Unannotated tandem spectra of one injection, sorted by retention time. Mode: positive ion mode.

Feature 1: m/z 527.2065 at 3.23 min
181.0494; I=100
185.0810; I=19
153.0547; I=17
343.1021; I=14
199.0601; I=11
154.0598; I=10
325.0923; I=8
125.0599; I=7
344.1046; I=6
182.0525; I=6
140.0467; I=5
186.0813; I=5
155.0638; I=5
283.0776; I=4
365.1367; I=4
326.0973; I=4
275.0932; I=3
319.1465; I=3
241.0709; I=3
183.0551; I=3
139.0372; I=3
127.0405; I=2
373.0831; I=2
105.0750; I=2
243.1340; I=2
305.1302; I=2
320.1431; I=2
124.0776; I=2
170.0601; I=2
97.0264; I=2
175.0709; I=2
207.0614; I=2
324.6517; I=2
337.1047; I=2
498.2243; I=2
110.0376; I=2

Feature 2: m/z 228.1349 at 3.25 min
149.0597; I=100
105.0334; I=20
150.0623; I=15
211.0994; I=4
104.9731; I=4
123.0808; I=3
155.0201; I=3
192.0552; I=3
207.0500; I=3
106.0388; I=3
129.0427; I=3
171.0990; I=3
114.0677; I=2
117.0017; I=2
145.9281; I=2
105.0689; I=2
141.0965; I=2
198.1534; I=2
163.0229; I=2
209.1506; I=2

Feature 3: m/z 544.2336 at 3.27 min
181.0492; I=100
337.1035; I=67
343.1043; I=58
153.0548; I=20
199.0605; I=15
182.0528; I=13
195.1199; I=12
185.0803; I=11
338.1081; I=11
233.0803; I=11
133.0825; I=9
344.0989; I=8
239.1511; I=8
335.1812; I=8
127.0403; I=7
139.0445; I=7
181.1159; I=7
275.0918; I=7
334.0647; I=7
325.0919; I=7
316.6873; I=7
360.2045; I=7
451.2082; I=7
534.7900; I=7
207.1049; I=6
287.1493; I=6
332.0728; I=6
371.2302; I=6
507.4967; I=6
154.0630; I=6
207.0583; I=6
333.1569; I=6
337.2051; I=6
155.0590; I=6
221.1481; I=6
234.0867; I=6

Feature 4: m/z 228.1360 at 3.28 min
149.0589; I=100
105.0334; I=32
150.0632; I=21
209.1532; I=8
106.0356; I=6
137.0310; I=5
151.0598; I=5
171.0976; I=5
131.0832; I=5
186.9602; I=5
121.1014; I=5
153.0874; I=5
133.1008; I=5
141.0916; I=5
145.9287; I=5
167.1070; I=5
175.1128; I=5
97.0635; I=5
120.0905; I=5
125.0938; I=5
126.9642; I=5
145.0127; I=5
158.0817; I=5
163.9418; I=5
211.0969; I=5
147.1151; I=4
184.1155; I=4
216.0219; I=4
135.0761; I=4
195.0949; I=4
198.0720; I=4
207.0538; I=4

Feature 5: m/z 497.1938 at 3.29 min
151.0388; I=100
313.0918; I=21
185.0808; I=21
295.0803; I=11
125.0590; I=10
152.0420; I=9
153.0526; I=8
169.0497; I=8
297.1447; I=8
314.0958; I=8
154.0611; I=7
145.0502; I=5
315.1607; I=5
280.1360; I=5
171.0534; I=4
133.0595; I=4
296.0899; I=4
337.1063; I=4
279.1308; I=4
187.0541; I=4
109.0304; I=3
139.0390; I=3
147.0524; I=3
227.0933; I=3
108.0218; I=3
179.0016; I=3
232.0713; I=3
257.0450; I=3
271.0912; I=3
99.0440; I=3
140.9877; I=3
141.0680; I=3
166.0615; I=3
246.0628; I=3
255.0567; I=3
361.1333; I=3

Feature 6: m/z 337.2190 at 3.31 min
335.1778; I=100
97.1027; I=38
237.1540; I=38
292.0996; I=37
141.1012; I=35
165.0716; I=34
203.1096; I=31
319.1562; I=31
95.0275; I=29
226.0925; I=29
192.1461; I=28
303.1988; I=28

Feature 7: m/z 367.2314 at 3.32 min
365.1373; I=100
365.1919; I=18
145.0184; I=12
365.2388; I=10
240.9379; I=10
307.1929; I=9
107.0508; I=9
224.9340; I=9
237.0315; I=9
164.0836; I=8
199.1088; I=8
301.0665; I=8
326.0179; I=8
110.1022; I=8
191.0782; I=8
352.9442; I=8
194.1216; I=8
199.1789; I=8
317.1760; I=8
244.0400; I=7
243.0993; I=7
251.1270; I=7
351.1770; I=7
319.1104; I=5

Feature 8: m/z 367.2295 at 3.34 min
365.1368; I=100
251.1270; I=32
195.0963; I=15
365.1917; I=13
309.1715; I=12
134.0982; I=11
275.1589; I=10
167.0707; I=9
181.0503; I=8
217.1690; I=8
241.1044; I=8
292.1640; I=8
97.0655; I=8
127.0762; I=8
196.1071; I=8
252.2040; I=8
124.1196; I=8
243.1000; I=7
259.1436; I=7
308.1588; I=7
339.1166; I=7
109.0657; I=7
137.0590; I=7
294.1485; I=7
308.1239; I=7
317.1794; I=7
349.2039; I=7
349.1602; I=6
252.1208; I=6
293.1416; I=6
291.1558; I=5
365.2385; I=5

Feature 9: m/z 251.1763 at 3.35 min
195.1034; I=100
216.0775; I=100
196.1405; I=96
215.0296; I=92
171.1132; I=88
117.0704; I=85
203.0709; I=85
249.0658; I=81
204.1847; I=77
205.0692; I=77
207.1013; I=77
209.0773; I=77
118.9971; I=73
161.0593; I=73
206.0240; I=73
211.0367; I=73
249.1189; I=73
105.0698; I=69
226.9496; I=65

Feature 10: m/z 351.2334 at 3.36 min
133.0618; I=100
273.1508; I=100
333.2912; I=96
325.1136; I=92
349.1953; I=92
109.0657; I=88
167.0699; I=88
242.1613; I=88
315.1607; I=88
213.0778; I=83
235.0901; I=83
235.1740; I=83
247.1212; I=83
149.0117; I=79
218.0811; I=79
333.2111; I=67
237.1087; I=58
349.1812; I=58

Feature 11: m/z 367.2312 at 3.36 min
365.1385; I=100
251.1258; I=31
365.1887; I=18
309.1673; I=15
265.1524; I=10
329.1266; I=9
111.0807; I=9
180.1899; I=8
195.1005; I=8
243.1007; I=8
97.0654; I=7
332.2285; I=7
143.1370; I=7
165.0740; I=7
175.0681; I=7
226.1461; I=7
261.0738; I=7
294.1723; I=7
308.1552; I=7
325.1136; I=7
187.0717; I=6
349.2013; I=6
291.1585; I=5
350.2403; I=5

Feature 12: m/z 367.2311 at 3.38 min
365.1369; I=100
251.1255; I=38
365.1944; I=30
309.1649; I=20
365.2338; I=11
349.2559; I=9
186.0657; I=8
201.1647; I=8
193.1338; I=8
223.1335; I=8
238.0640; I=8
329.1735; I=8
92.0280; I=7
195.0934; I=7
203.1406; I=7
224.0789; I=7
265.1483; I=7
331.1821; I=7
364.2191; I=7
175.0786; I=6
236.1140; I=6
252.1311; I=5
293.1360; I=5

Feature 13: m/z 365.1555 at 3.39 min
251.1242; I=100
363.2087; I=95
363.1778; I=70
243.1028; I=62
293.2116; I=41
291.1928; I=39
331.1930; I=39
141.1199; I=36
155.0839; I=36
163.1486; I=36
106.0370; I=34
141.0538; I=34
164.0819; I=34
183.0273; I=34
251.1600; I=34
306.1100; I=34
307.1544; I=34
153.0899; I=33
185.1153; I=33
199.0947; I=33
327.1819; I=33
167.0723; I=31
183.1483; I=31
247.1712; I=31
294.1442; I=31
326.1182; I=31
291.1544; I=30
333.1331; I=26
309.1631; I=21

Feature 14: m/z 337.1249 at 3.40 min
335.1837; I=100
181.0455; I=44
103.0771; I=40
165.0919; I=28
120.0818; I=25
335.2199; I=25
129.0923; I=25
121.0992; I=24
290.1793; I=24
335.1194; I=24
209.1578; I=23
240.8298; I=23
198.1896; I=22
213.0430; I=22
214.0395; I=22
296.1022; I=22
302.1401; I=22
316.1675; I=22
112.9872; I=21
267.0149; I=21
301.1614; I=21
109.0990; I=20
145.1061; I=20
147.1031; I=20
178.9910; I=20
264.0796; I=20
277.1710; I=20
148.1031; I=19
169.0830; I=19
209.0860; I=19
229.1518; I=19

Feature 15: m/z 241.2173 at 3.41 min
239.0897; I=100
123.1143; I=36
239.1327; I=24
163.0749; I=23
199.1479; I=18
125.0604; I=16
223.1352; I=15
191.1385; I=15
209.0629; I=15
221.1895; I=15
111.0765; I=14
142.0567; I=14
195.0838; I=14
208.1498; I=14
224.2158; I=13
201.0434; I=13
205.1216; I=13
227.0229; I=13
103.0912; I=12
108.0920; I=12
133.1077; I=12
187.1547; I=12
193.1006; I=12
218.1003; I=10
223.1723; I=9

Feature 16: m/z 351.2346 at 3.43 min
209.0686; I=100
289.1282; I=84
333.2024; I=84
349.1947; I=70
239.1603; I=64
109.1010; I=61
173.0536; I=59
162.0634; I=55
170.0952; I=55
221.0742; I=52
342.6881; I=52
145.0653; I=50
155.0715; I=50
208.0981; I=50
236.1003; I=50
271.1697; I=50
307.1394; I=50
167.1007; I=48
291.1011; I=48
323.0842; I=48
347.0892; I=48
143.1060; I=45
214.0685; I=45
223.1008; I=45
247.0836; I=45
235.0898; I=43
238.1007; I=43
253.0665; I=43
265.1629; I=43
294.1362; I=32

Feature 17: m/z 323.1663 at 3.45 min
285.2796; I=100
249.2573; I=36
103.0730; I=33
163.1080; I=29
321.1709; I=29
202.1104; I=27
95.0836; I=26
159.0832; I=26
161.0981; I=25
123.0807; I=24
183.0951; I=24
288.1812; I=23
308.2355; I=23
97.0635; I=22
257.0706; I=22
295.1450; I=22
105.0301; I=21
120.9942; I=21
213.1301; I=21
223.0860; I=21
303.1674; I=21
113.0591; I=20
163.0800; I=20
171.1445; I=20
184.1317; I=20
187.1085; I=20
191.1735; I=20
219.1099; I=20
284.0147; I=20
299.0654; I=20
321.1331; I=20
303.2905; I=18
267.2734; I=14

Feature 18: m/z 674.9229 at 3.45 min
672.9172; I=100
672.4023; I=63
664.3917; I=60
481.2693; I=47
673.4183; I=41
663.8915; I=32
365.1374; I=30
133.0857; I=29
437.2355; I=28
335.1823; I=28
177.1117; I=27
337.1095; I=26
287.1629; I=23
351.2141; I=23
361.2392; I=22
604.4578; I=22
125.0635; I=21
432.7392; I=21
655.4017; I=21
673.0305; I=21
365.2178; I=20
666.3663; I=20
139.0774; I=19
195.1255; I=19
219.1188; I=19
255.0218; I=19
637.3347; I=19
113.0654; I=18
198.1196; I=18
275.0534; I=18
304.1721; I=18
658.1151; I=18
131.0882; I=18
217.1631; I=18
316.1640; I=18
359.2581; I=18

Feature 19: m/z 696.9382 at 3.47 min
694.4222; I=100
694.9267; I=60
349.1887; I=30
393.2062; I=25
177.1117; I=24
133.0844; I=21
635.3189; I=21
680.1622; I=20
695.4263; I=18
195.1072; I=14
481.2657; I=14
507.1346; I=13
197.0494; I=13
524.1679; I=13
674.8601; I=13
686.9354; I=13
137.0800; I=12
359.1113; I=12
535.1629; I=12
544.8186; I=12
155.0716; I=12
159.0808; I=12
217.1083; I=12
287.0956; I=12
430.1501; I=12
453.1406; I=12
527.2996; I=12
690.5667; I=12
253.1206; I=11
283.1778; I=11
403.2314; I=11
459.2128; I=11
690.9220; I=11
616.3400; I=11
686.4129; I=11

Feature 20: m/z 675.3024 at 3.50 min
151.0391; I=100
313.0918; I=97
181.0480; I=31
169.0486; I=21
314.0933; I=18
152.0414; I=14
345.1694; I=12
182.0565; I=10
137.0575; I=9
295.0844; I=9
108.0194; I=8
315.0983; I=8
295.1319; I=7
327.1571; I=7
367.1963; I=7
331.1461; I=6
170.0539; I=6
542.9499; I=6
365.1375; I=6
335.1900; I=6
373.1690; I=6
411.4962; I=5
435.2551; I=5
445.9197; I=5
587.5867; I=5
594.1882; I=5
135.0831; I=5
298.0761; I=5
406.7390; I=5
150.9703; I=5
217.0870; I=5
223.1277; I=5
311.1957; I=5
515.2977; I=5
531.3018; I=5
669.2810; I=5

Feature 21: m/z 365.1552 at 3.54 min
363.1763; I=100
251.1191; I=58
165.0863; I=35
195.0972; I=35
162.0737; I=34
200.0328; I=32
224.1207; I=32
247.0901; I=32
296.0955; I=32
319.0767; I=32
145.0702; I=31
207.1272; I=31
269.1276; I=31
331.1860; I=30
102.0462; I=28
109.0658; I=28
192.1047; I=28
142.0545; I=27
151.0379; I=27
157.0536; I=27
157.1259; I=27
240.9502; I=27
267.0540; I=27
293.1709; I=27
309.2208; I=27
347.1752; I=27
363.1432; I=27
243.0982; I=24
347.2178; I=23

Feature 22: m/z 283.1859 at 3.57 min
107.0489; I=100
223.0891; I=25
108.0522; I=25
133.0668; I=24
189.1275; I=18
121.0657; I=15
281.1510; I=13
268.2542; I=12
139.1478; I=11
146.1090; I=10
135.1155; I=10
117.0711; I=9
127.1144; I=9
151.0697; I=9
159.1420; I=9
176.1141; I=9
139.1130; I=8
174.1618; I=8
95.0856; I=8
125.0939; I=8
206.1555; I=8
209.9465; I=8
269.1374; I=8
157.0312; I=8
187.1603; I=8
213.0896; I=8
219.2042; I=8
139.0352; I=7
163.0750; I=7
187.1112; I=7
223.1310; I=7
243.1122; I=7
255.1045; I=7
263.1469; I=7
266.1418; I=7
147.0828; I=7

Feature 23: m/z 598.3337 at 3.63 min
184.0735; I=100
166.0641; I=20
125.0011; I=19
419.1540; I=17
363.8817; I=15
574.8897; I=14
219.1335; I=14
374.2205; I=14
127.0740; I=13
343.2260; I=13
185.0746; I=13
387.4073; I=12
554.9913; I=12
578.1119; I=12
266.0899; I=12
351.2169; I=12
369.1877; I=12
476.0308; I=12
550.3175; I=12
330.2892; I=11
339.1790; I=11
371.1500; I=11
395.2771; I=11
205.0778; I=11
221.1158; I=11
231.1365; I=11
305.1196; I=11
577.6913; I=11
189.0937; I=10
224.1088; I=10
227.1909; I=10
308.2112; I=10
318.1007; I=10
321.0863; I=10
371.2036; I=10
373.1565; I=10

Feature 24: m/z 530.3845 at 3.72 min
147.1014; I=100
103.0727; I=62
366.1358; I=54
133.0853; I=50
357.1338; I=49
140.0945; I=46
513.3260; I=46
129.0909; I=44
430.2738; I=41
135.0462; I=40
137.0609; I=40
258.1557; I=40
497.3103; I=38
174.1140; I=37
365.1420; I=37
125.0227; I=34
191.1288; I=34
219.1218; I=34
316.6840; I=34
349.2115; I=34
439.2820; I=34
526.9619; I=34
151.0550; I=32
134.0890; I=31
153.0481; I=31
192.1295; I=31
323.1774; I=31
431.1238; I=31
493.3130; I=31
146.0921; I=29
179.0735; I=29
251.1317; I=29
428.1320; I=29
487.1828; I=29
237.0621; I=28
253.0099; I=28

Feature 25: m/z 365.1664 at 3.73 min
195.1002; I=100
363.1811; I=45
196.1006; I=33
245.0473; I=29
251.2105; I=27
299.0380; I=26
119.0731; I=23
302.0884; I=23
111.0828; I=21
167.0649; I=21
195.1311; I=21
259.1341; I=21
123.0477; I=20
235.1040; I=20
247.0807; I=20
261.1286; I=20
293.2136; I=20
91.0561; I=19
131.0810; I=19
141.0492; I=19
166.1001; I=19
176.0903; I=19
207.0471; I=19
229.0677; I=19
233.0538; I=19
265.1405; I=19

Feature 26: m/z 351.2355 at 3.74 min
349.1997; I=100
291.1624; I=37
109.0595; I=34
249.1726; I=31
317.2016; I=31
120.0862; I=29
333.1998; I=29
105.0688; I=28
218.0900; I=28
272.0086; I=28
299.1686; I=28
107.0528; I=25
153.0984; I=22

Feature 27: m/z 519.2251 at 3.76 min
158.0792; I=100
305.1715; I=91
321.1727; I=70
498.5078; I=70
145.0653; I=67
145.1060; I=67
227.0889; I=67
247.0118; I=67
93.0685; I=64
399.2514; I=64
499.2195; I=64
507.5018; I=64
111.0450; I=61
183.0568; I=61
252.1250; I=61
267.1642; I=61
275.0830; I=61
501.1747; I=61
517.2625; I=61
285.0979; I=58
291.1588; I=58
338.1141; I=58
341.0928; I=58
455.3182; I=58
465.3122; I=58
480.4871; I=58
499.0139; I=58

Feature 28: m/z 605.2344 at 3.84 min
415.9607; I=100
475.9831; I=93
161.0897; I=90
157.0660; I=79
193.1173; I=79
219.0747; I=79
507.1434; I=79
181.0495; I=76
185.1286; I=76
189.0417; I=76
365.1358; I=76
394.1237; I=76
105.0698; I=72
265.1405; I=72
354.2114; I=72
532.3609; I=72
107.0857; I=69
211.1380; I=69
501.1750; I=69
561.3417; I=69
602.6849; I=69
105.0321; I=66
171.0821; I=66
181.1253; I=66
215.0734; I=66
229.1399; I=66
235.1283; I=66
321.1860; I=66
331.1099; I=66
335.1843; I=66
387.1529; I=66
393.0864; I=66
421.0977; I=66
424.2328; I=66
476.6773; I=66
562.9916; I=66

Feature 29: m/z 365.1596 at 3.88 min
363.1757; I=100
336.1067; I=46
327.1245; I=40
184.0158; I=39
209.1177; I=39
152.0462; I=37
207.0385; I=37
223.0772; I=37
282.0848; I=37
363.2111; I=37
179.0868; I=35
199.1284; I=35
105.0709; I=33
244.1270; I=33
267.0410; I=33
267.1580; I=33
292.1981; I=33

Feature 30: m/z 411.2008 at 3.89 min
217.0835; I=100
218.0876; I=12
252.1157; I=9
311.1186; I=9
313.1559; I=9
356.0511; I=9
97.0655; I=8
183.0247; I=8
329.2351; I=8
343.2740; I=8
125.0895; I=8
186.1173; I=8
199.0779; I=8
198.0134; I=8
213.9786; I=8
217.1486; I=7
221.0656; I=7
275.2020; I=7
231.0701; I=7
312.1224; I=7
340.1317; I=7
408.2481; I=7
409.2357; I=7
105.0342; I=7
199.1004; I=7
270.1070; I=7
288.1409; I=7
348.1906; I=7
352.1490; I=7
305.0614; I=6
357.2464; I=6

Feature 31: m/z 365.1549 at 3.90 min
363.1810; I=100
363.2103; I=91
356.7042; I=88
253.0858; I=73
291.1930; I=73
133.0918; I=70
213.1070; I=70
227.1370; I=70
295.1759; I=70
147.0477; I=67
118.0470; I=64
279.0943; I=64
282.1584; I=64
329.2243; I=64
335.2289; I=64
252.0242; I=61
292.1607; I=61
177.1340; I=58
183.0301; I=58
229.0437; I=58
263.1598; I=58
275.1261; I=58
347.2563; I=58

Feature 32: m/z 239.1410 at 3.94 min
163.0750; I=100
105.0333; I=73
164.0793; I=15
179.1480; I=7
196.0626; I=6
95.0847; I=6
163.1080; I=6
171.1081; I=6
179.1081; I=6
151.1014; I=6
153.0924; I=6
123.0454; I=5
133.0871; I=5
139.0610; I=5
211.0599; I=5
197.1163; I=5
223.1306; I=5
165.0767; I=5
197.0158; I=5
219.2277; I=5

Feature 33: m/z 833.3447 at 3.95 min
831.2790; I=100
175.0340; I=64
205.0514; I=59
581.2616; I=51
210.1597; I=47
429.1500; I=47
97.0694; I=46
239.1482; I=46
768.9296; I=46
99.0796; I=44
105.0701; I=44
106.0431; I=42
123.0789; I=42
497.3191; I=42
99.0420; I=41
127.0761; I=41
200.1621; I=41
208.0692; I=41
282.0848; I=41
649.0376; I=41
192.1074; I=39
235.1436; I=39
343.1228; I=39
394.9886; I=39
411.9198; I=39
607.2081; I=39
823.2731; I=39
103.0630; I=37
145.1013; I=37
199.1171; I=37
206.0099; I=37
264.9268; I=37
301.1182; I=37
356.2198; I=37
400.1460; I=37
433.7656; I=37

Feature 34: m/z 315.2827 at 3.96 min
212.2003; I=100
149.0594; I=19
105.0343; I=10
213.2049; I=10
127.1143; I=4
214.2083; I=4
289.1372; I=4
191.9393; I=4
265.0821; I=4
183.1376; I=3
297.2048; I=3
313.1100; I=3
107.0446; I=3
139.1102; I=3
177.1604; I=3
278.1815; I=3

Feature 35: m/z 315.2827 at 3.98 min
212.2008; I=100
149.0588; I=39
213.2068; I=11
105.0332; I=11
150.0629; I=9
270.0416; I=6
151.0697; I=4
183.0784; I=4
275.1689; I=4
185.9790; I=4
296.1946; I=4
229.2181; I=4
251.1430; I=4
275.0634; I=4
295.1467; I=4
183.0327; I=4
210.0617; I=4
227.1219; I=4
276.0634; I=4
214.2040; I=3

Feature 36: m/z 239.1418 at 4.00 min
163.0756; I=100
105.0334; I=42
164.0784; I=14
106.0364; I=2
237.1078; I=2
237.1894; I=1
165.0816; I=1
197.0774; I=1
230.1132; I=1
171.0224; I=1
110.0272; I=1
125.0970; I=1
181.0853; I=1
220.1001; I=1

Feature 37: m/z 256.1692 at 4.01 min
163.0756; I=100
105.0335; I=19
164.0794; I=12
239.1289; I=3
106.0359; I=2
165.0801; I=1
197.0104; I=1
103.0746; I=1
237.2202; I=1

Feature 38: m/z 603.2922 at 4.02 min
365.1376; I=100
366.1382; I=31
261.1100; I=28
185.1314; I=10
262.1148; I=9
367.1395; I=9
120.0645; I=8
131.0825; I=8
191.0206; I=8
197.0160; I=8
490.9422; I=7
125.0606; I=7
143.1133; I=7
477.3073; I=7
498.1977; I=7
501.6606; I=7
509.2772; I=7
603.2858; I=7
283.8408; I=6
358.7273; I=6
366.0849; I=6
377.2305; I=6
396.1435; I=6
267.0541; I=6
300.1600; I=6
523.3400; I=6
149.0605; I=6
181.0505; I=6
229.0889; I=6
251.1791; I=6
263.1405; I=6
320.6520; I=6
329.0945; I=6
433.1806; I=6
143.0824; I=5
194.1244; I=5

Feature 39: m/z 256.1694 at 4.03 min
163.0756; I=100
105.0327; I=39
164.0784; I=12
239.1275; I=6
90.0835; I=4
131.1060; I=4
139.0516; I=4
173.1006; I=4
121.1014; I=3
153.1342; I=3
177.0916; I=3
162.9659; I=3
163.1156; I=3
106.0370; I=3
117.0920; I=3
145.1181; I=3
149.1283; I=3
196.0069; I=3
207.1357; I=3
237.1723; I=3

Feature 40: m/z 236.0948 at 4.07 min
163.0746; I=100
105.0338; I=30
117.0903; I=20
155.0694; I=10
111.0425; I=7
141.0208; I=7
145.0173; I=6
217.1070; I=6
137.0574; I=6
163.0243; I=6
185.0455; I=5
203.0215; I=5
214.0833; I=5
149.0287; I=4
151.1501; I=4
219.1451; I=4
101.0584; I=4
129.0583; I=4
164.0309; I=4
230.0675; I=4
193.1212; I=4
203.0592; I=4
100.9935; I=4
167.0004; I=4
181.0422; I=4
223.0710; I=4
109.1010; I=3
127.0717; I=3
153.0886; I=3
159.1182; I=3
185.0079; I=3
123.1159; I=3
139.0043; I=3
156.0708; I=3
167.0222; I=3
189.0388; I=3

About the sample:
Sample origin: Homo sapiens
Instrument: maXis
Material: skin swab
Title: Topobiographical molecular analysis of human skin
